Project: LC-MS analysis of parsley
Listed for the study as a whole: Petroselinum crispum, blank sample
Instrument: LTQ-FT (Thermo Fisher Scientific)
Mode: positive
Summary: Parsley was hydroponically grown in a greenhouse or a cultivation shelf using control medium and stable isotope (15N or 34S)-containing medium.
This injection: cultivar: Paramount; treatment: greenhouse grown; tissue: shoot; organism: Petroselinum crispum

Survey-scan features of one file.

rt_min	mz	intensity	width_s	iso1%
72.39	345.2818	1.4e4	95	-
72.47	1044.5250	2.0e4	38	-
72.47	301.2161	1.3e4	39	-
72.56	283.2055	1.7e4	57	-
72.62	207.1015	1.3e4	21	-
72.67	956.5105	3.0e4	12	-
72.77	722.4260	1.5e4	25	-
72.82	432.2376	4.7e4	25	28
72.82	418.2218	4.3e4	32	25
72.82	583.2551	2.5e4	20	-
72.85	285.1328	3.9e4	22	-
72.85	489.2300	1.9e4	12	-
72.85	330.3361	1.6e4	17	-
72.90	425.1358	1.0e5	29	24
72.90	795.3351	3.4e4	22	-
72.90	409.1621	2.7e4	32	-
72.90	488.2634	1.9e4	15	-
72.95	209.0807	1.0e5	30	12
72.95	287.1614	2.2e4	37	-
72.95	327.2709	1.9e4	287	-
72.95	652.4052	1.8e4	22	-
73.01	1016.5380	2.4e4	20	-
73.09	615.4046	9.4e4	26	39
73.15	271.1876	4.3e4	40	-
73.22	294.2632	1.1e4	29	-
73.22	681.1606	1.1e4	33	-
73.28	990.6021	6.5e4	14	-
73.28	491.3000	5.9e4	21	-
73.33	525.2437	6.1e4	20	-
73.39	509.2726	5.3e4	23	-
73.44	694.3978	1.3e5	19	33
73.44	677.3723	5.9e4	21	-
73.44	253.0598	2.9e4	27	-
73.44	253.1219	1.9e4	24	-
73.49	346.3307	5.6e4	18	-
73.49	253.0682	5.5e4	27	-
73.49	253.0441	1.6e4	24	-
73.54	850.0444	4.5e4	24	-
73.59	812.4820	6.0e4	23	-
73.59	255.5061	4.0e4	17	-
73.59	253.0319	2.0e4	30	-
73.59	253.0508	1.6e4	27	-
73.63	812.4942	6.1e4	20	-
73.63	250.7102	3.9e4	24	-
73.63	253.1157	2.9e4	27	-
73.63	650.1820	2.7e4	14	-
73.68	476.2760	8.0e4	17	-
73.68	341.2498	2.2e4	142	-
73.73	511.2580	6.7e4	20	-
73.88	768.4580	1.5e5	19	43
73.99	681.1617	1.1e4	62	-
74.04	364.1939	4.5e4	24	-
74.10	956.5184	1.2e4	13	-
74.15	277.1796	1.1e5	24	19
74.15	262.1434	3.5e4	24	-
74.15	689.3952	2.6e4	18	59
74.15	329.2870	1.0e4	48	-
74.27	324.2070	2.3e4	819	-
74.33	208.1327	1.6e4	31	-
74.33	758.5635	1.4e4	34	-
74.33	512.2617	1.3e4	28	-
74.39	504.3160	1.1e5	24	25
74.39	517.3534	4.1e4	21	-
74.39	487.2894	3.5e4	20	33
74.39	297.1360	1.0e4	27	-
74.44	645.3679	4.6e4	20	-
74.44	325.2370	2.3e4	20	-
74.44	701.3380	1.6e4	20	-
74.56	692.4237	1.6e4	38	-
74.61	387.1800	3.9e4	23	-
74.66	404.2076	1.6e4	23	-
74.66	317.2103	1.3e4	31	-
74.72	601.3434	6.3e4	22	41
74.72	657.3103	2.2e4	18	-
74.83	462.2691	1.5e4	20	-
74.91	476.2764	2.2e5	20	25
75.01	575.3292	1.9e4	23	-
75.06	557.3167	6.4e4	28	34
75.06	615.4034	3.1e4	35	37
75.06	613.2813	2.7e4	14	-
75.13	713.2595	1.9e4	22	-
75.13	485.2776	1.4e4	14	-
75.39	518.3234	1.1e5	24	27
75.39	513.2907	7.4e4	23	40
75.39	352.2481	1.5e4	28	-
75.47	531.3015	2.2e4	20	-
75.47	758.5745	1.8e4	49	-
75.53	569.2563	3.5e4	22	-
75.53	345.2817	1.8e4	106	-
75.59	334.1279	8.5e4	24	-
75.59	603.1860	4.4e4	20	-
75.59	607.1642	2.1e4	85	-
75.66	469.6204	3.7e4	22	-
75.66	593.1607	2.9e4	22	-
75.66	287.1596	1.8e4	15	-
75.66	305.1015	1.6e4	105	-
75.73	590.2016	2.2e5	26	38
75.73	592.1503	9.0e4	26	75
75.73	328.1175	8.9e4	26	-
75.73	304.1178	6.1e4	30	-
75.73	599.6302	3.7e4	22	-
75.73	287.0438	2.5e4	19	-
75.73	287.0513	2.5e4	30	-
75.73	519.1060	1.9e4	23	-
75.79	600.1351	1.9e5	22	66
75.79	735.1890	1.4e5	22	80
75.79	477.6059	1.1e5	30	78
75.79	509.2553	8.2e4	14	-
75.79	203.0335	6.0e4	26	-
75.79	355.0756	4.6e4	30	-
75.79	487.2767	4.2e4	27	-
75.79	376.2868	4.2e4	92	-
75.84	660.3947	1.6e5	52	-
75.84	469.2637	9.3e4	26	-
75.84	525.2308	8.6e4	18	-
75.84	517.1860	7.4e4	14	-
75.84	665.3505	5.0e4	47	-
75.96	681.3239	3.5e4	34	-
75.96	678.4006	2.9e4	61	-
76.03	661.3978	5.3e4	39	-
76.03	626.3609	2.2e4	38	-
76.03	359.2608	2.0e4	153	-
76.10	835.4574	6.2e4	21	-
76.18	607.3470	7.6e4	61	39
76.18	449.2524	2.7e4	17	-
76.25	481.2045	2.5e4	22	-
76.25	662.3931	1.5e4	27	-
76.31	679.3893	1.4e5	18	36
76.31	425.2377	8.7e4	31	33
76.31	443.2481	4.5e4	22	-
76.36	355.2839	3.3e4	18	-
76.60	261.1957	1.0e5	24	-
76.70	381.2113	7.4e4	27	30
76.70	309.1725	2.3e4	20	-
76.76	715.2734	4.9e4	16	-
76.76	399.2226	4.6e4	27	-
76.76	591.2214	1.7e4	13	-
76.76	392.2865	1.1e4	99	-
76.80	732.2998	2.5e4	16	-
76.92	223.0963	1.6e4	22	-
77.13	232.1693	2.2e4	22	-
77.20	186.1851	1.3e5	28	12
77.20	371.3632	1.5e4	17	-
77.26	529.2762	2.3e4	26	-
77.26	672.3954	1.2e4	23	-
77.31	489.2843	1.1e5	30	32
77.31	524.3217	5.6e4	30	27
77.31	329.0048	3.3e4	35	-
77.31	327.0077	2.6e4	35	-
77.31	284.3308	2.3e4	15	-
77.31	337.1864	2.0e4	26	-
77.31	545.2526	1.8e4	27	-
77.36	372.2226	1.8e5	23	21
77.36	355.1964	9.0e4	23	21
77.36	265.1464	2.8e4	23	-
77.36	490.2065	2.7e4	18	-
77.36	1107.0712	2.3e4	18	-
77.36	1106.8169	1.4e4	15	-
77.40	183.0862	1.9e5	2964	10
77.40	1102.3141	1.1e5	18	-
77.40	373.1280	2.1e4	27	-
77.45	599.4090	1.4e5	20	48
77.57	301.2154	1.1e4	36	-
77.85	696.4165	4.6e4	23	-
77.85	679.3895	2.0e4	19	-
77.91	506.3312	1.5e5	19	27
77.96	471.2941	7.1e4	18	-
77.96	489.3106	5.7e4	14	-
78.04	261.1116	2.4e4	37	-
78.11	434.2530	6.0e4	38	-
78.17	417.2259	4.3e4	23	-
78.17	607.1639	2.1e4	64	-
78.24	651.1547	8.3e4	329	-
78.24	489.2750	3.0e4	16	-
78.24	226.1433	1.9e4	37	-
78.30	168.0779	2.8e4	26	-
78.30	269.1172	2.6e4	44	-
78.37	305.1382	3.8e4	18	-
78.42	652.1578	2.9e4	46	-
78.48	440.2758	4.5e4	26	-
78.48	494.3239	3.7e4	22	-
78.54	358.3672	5.2e4	15	-
78.61	627.2235	2.1e4	16	-
78.61	275.2003	1.2e4	20	-
78.80	381.2034	1.3e5	22	20
78.80	739.4166	1.1e5	19	52
78.80	734.4609	8.0e4	19	55
78.80	397.1772	6.3e4	22	-
78.80	717.4321	3.4e4	15	-
78.80	373.2008	3.0e4	22	-
78.80	771.3467	1.4e4	18	-
78.80	379.1888	1.1e4	18	-
78.84	357.2056	1.1e5	30	27
78.84	314.3419	3.1e4	14	-
78.84	408.2386	1.9e4	18	-
78.84	390.2644	1.6e4	22	-
78.84	737.4054	1.5e4	15	-
78.89	599.4083	2.3e4	18	-
78.93	339.1940	1.4e4	26	-
78.93	355.1894	1.1e4	18	-
79.04	435.2738	4.9e4	18	26
79.04	369.3829	1.6e4	20	-
79.04	392.2859	1.2e4	148	-
79.11	374.3621	7.7e4	20	21
79.11	232.1695	4.1e4	26	-
79.19	266.2323	3.3e4	225	-
79.26	520.2677	1.4e4	28	-
79.36	352.2474	2.0e4	35	-
79.42	637.3788	1.3e5	23	40
79.42	331.2839	8.8e4	23	23
79.42	493.3369	8.4e4	23	32
79.42	475.3266	5.6e4	23	26
79.42	677.3715	3.7e4	23	31
79.42	693.3414	2.3e4	19	-
79.50	1132.6757	6.0e4	23	55
79.57	301.2156	5.2e4	29	23
79.64	955.5770	6.8e4	19	51
79.97	485.2868	2.8e4	94	-
79.97	675.3713	2.2e4	21	-
80.04	872.4615	4.5e4	21	37
80.04	332.2792	1.8e4	49	-
80.04	317.2111	1.7e4	32	-
80.50	467.3623	1.8e5	21	33
80.50	275.2117	1.8e4	21	-
80.71	256.2269	2.2e4	30	-
80.78	583.4141	1.6e5	21	45
80.78	520.2772	4.3e4	26	30
80.94	482.3238	6.2e4	20	19
81.06	353.2681	2.0e5	21	19
81.06	515.3209	1.2e5	21	28
81.06	553.2762	3.0e4	21	-
81.06	1046.6541	2.4e4	18	-
81.06	537.3045	2.4e4	24	-
81.06	335.2578	9.9e3	25	-
81.11	327.2314	9.8e4	22	23
81.11	844.4459	1.6e4	21	-
81.17	362.2690	2.2e4	25	29
81.17	607.1713	1.2e4	26	-
81.23	432.2257	8.0e4	24	33
81.23	415.1987	2.3e4	20	-
81.23	489.2969	1.1e4	15	-
81.27	672.4159	1.3e5	25	35
81.27	655.3899	6.1e4	25	40
81.27	700.4244	9.8e3	19	-
81.31	656.3904	2.3e4	28	-
81.31	493.3365	2.0e4	17	-
81.31	331.2839	1.2e4	27	-
81.35	200.2008	9.1e4	25	12
81.35	481.2079	9.8e3	16	-
81.40	476.2523	2.1e5	27	36
81.40	459.2259	3.8e4	19	-
81.46	371.1734	2.7e4	23	-
81.46	388.1996	2.1e4	23	-
81.54	281.1239	1.0e4	20	-
81.82	454.2921	4.3e4	21	-
81.89	520.2722	1.1e4	28	-
81.97	1039.6717	1.0e5	22	60
81.97	759.5678	1.2e4	117	-
82.12	588.3791	1.6e4	47	-
82.12	354.3193	1.3e4	80	-
82.12	392.2854	1.2e4	79	-
82.20	327.2711	7.2e4	119	18
82.20	376.2874	6.1e4	52	-
82.20	341.2504	5.1e4	66	22
82.20	362.2174	1.6e4	47	-
82.20	357.2442	1.4e4	42	-
82.20	571.3667	1.2e4	24	-
82.20	436.2539	1.2e4	58	-
82.20	265.1951	1.0e4	36	-
82.28	517.1851	1.6e5	24	34
82.28	487.2969	1.1e5	36	35
82.28	315.2313	5.6e4	36	-
82.28	283.2054	5.4e4	56	20
82.28	532.3481	4.9e4	28	31
82.28	546.3324	4.4e4	28	46
82.28	345.2818	3.8e4	98	26
82.28	353.2680	3.6e4	28	-
82.28	758.5682	3.4e4	59	-
82.28	515.3198	3.3e4	23	-
82.28	252.1231	2.7e4	27	-
82.28	359.2609	2.5e4	99	-
82.28	678.4700	2.4e4	53	-
82.28	237.1857	1.6e4	18	-
82.36	193.0858	1.7e5	31	11
82.36	204.1018	1.6e5	31	11
82.36	784.4291	1.1e5	49	46
82.36	343.2659	5.1e4	41	-
82.36	728.2710	5.0e4	22	-
82.36	652.1577	3.5e4	52	-
82.36	607.1662	2.8e4	41	-
82.36	181.0859	2.1e4	31	-
82.36	519.1120	1.9e4	28	-
82.36	475.1221	1.9e4	36	-
82.36	329.2873	1.9e4	65	-
82.36	301.2156	1.8e4	54	-
82.36	198.1852	1.7e4	49	-
82.36	287.2217	1.3e4	40	-
82.36	643.5829	1.2e4	36	-
82.44	373.2378	3.3e4	22	-
82.44	565.1560	2.3e4	44	-
82.44	355.2272	2.1e4	17	-
82.44	297.2417	9.8e3	18	-
82.51	504.3236	7.1e4	44	29
82.51	378.2104	1.3e4	49	-
82.51	336.2011	1.2e4	52	-
82.51	377.2896	1.1e4	67	-
82.58	246.1851	1.3e5	24	15
82.58	350.2684	2.0e4	52	-
82.58	533.3466	1.4e4	30	-
82.58	380.2282	1.1e4	66	-
82.71	657.3834	1.5e4	16	-
82.76	730.4360	3.5e4	23	36
82.76	674.4124	3.4e4	14	-
82.81	629.3879	1.3e4	20	-
82.86	235.1692	1.5e4	34	-
82.97	887.4879	3.7e4	17	53
82.97	558.2122	1.9e4	17	-
82.97	936.5672	1.4e4	15	-
83.01	203.0336	2.6e4	24	-
83.01	919.4275	1.4e4	23	-
83.05	455.2405	1.1e5	32	28
83.05	882.5351	1.0e5	21	48
83.05	471.2144	9.5e4	29	28
83.05	288.1228	9.3e4	27	17
83.05	251.2004	2.6e4	24	-
83.10	660.3547	6.9e4	19	37
83.10	903.4597	4.1e4	23	-
83.10	681.1663	1.0e4	83	-
83.15	859.4039	4.8e4	14	-
83.15	822.5154	4.0e4	19	-
83.15	565.1561	1.8e4	22	-
83.21	404.2797	6.4e4	20	-
83.21	257.1536	3.3e4	24	-
83.21	205.1584	2.6e4	21	-
83.21	334.8656	1.6e4	22	-
83.24	411.1930	1.6e5	24	27
83.24	387.2166	1.6e5	24	27
83.24	422.2532	1.2e5	21	26
83.24	393.2037	5.8e4	27	31
83.24	443.1832	5.0e4	21	-
83.24	405.2272	4.5e4	24	-
83.24	586.3132	4.2e4	21	90
83.24	783.4229	3.5e4	21	-
83.24	442.0151	2.6e4	31	-
83.24	337.2156	1.8e4	14	-
83.29	886.5421	1.1e5	12	44
83.29	353.2111	6.8e4	26	25
83.29	427.2090	6.4e4	27	33
83.29	287.2117	5.4e4	24	-
83.29	765.4313	5.0e4	24	60
83.29	259.1690	2.7e4	17	-
83.29	418.2959	2.4e4	20	-
83.29	179.0701	2.3e4	20	-
83.29	392.2105	2.1e4	17	-
83.29	409.1816	2.0e4	14	-
83.29	184.0895	1.9e4	253	-
83.29	764.4133	1.4e4	17	-
83.33	223.0964	1.9e5	29	13
83.33	227.0912	2.8e4	29	-
83.33	457.3037	2.6e4	24	-
83.33	370.2058	1.1e4	24	-
83.39	369.2060	5.1e4	41	27
83.45	293.2109	3.0e4	15	-
83.49	907.5778	1.8e5	19	42
83.49	476.3204	2.7e4	12	-
83.49	441.2856	1.6e4	15	-
83.54	535.1957	5.4e4	21	37
83.59	552.2219	3.8e4	21	32
83.64	301.1795	5.0e4	19	-
83.68	508.3455	2.4e4	22	-
83.68	315.0939	1.1e4	19	-
83.86	376.2139	1.3e4	24	-
83.86	303.1955	1.1e4	14	-
83.91	471.2151	5.0e4	27	21
83.91	434.2606	4.8e4	30	-
83.91	455.2402	3.6e4	30	23
84.19	213.1484	1.1e5	25	14
84.19	254.1748	2.3e4	25	-
84.24	535.1958	1.1e4	19	-
84.24	378.2121	9.7e3	39	-
84.38	357.2422	7.1e4	22	26
84.38	480.3077	2.9e4	26	-
84.38	181.1334	1.6e4	30	-
84.46	392.2791	2.9e4	16	-
84.51	262.2161	9.8e3	23	-
84.56	756.4520	1.6e4	29	-
84.62	544.2169	2.3e4	24	-
84.62	756.4583	1.3e4	29	-
84.68	714.4416	1.5e5	20	42
84.68	341.2108	6.0e4	31	31
84.68	679.4061	5.3e4	20	37
84.68	517.3516	4.4e4	20	28
84.68	360.2517	1.5e4	20	-
84.68	697.4147	1.4e4	20	-
84.68	565.1549	1.3e4	325	-
84.68	365.2094	1.2e4	20	-
84.68	719.3957	1.2e4	14	-
84.68	381.1828	1.2e4	17	-
84.73	661.3936	2.0e4	23	-
84.94	496.3394	4.9e4	28	24
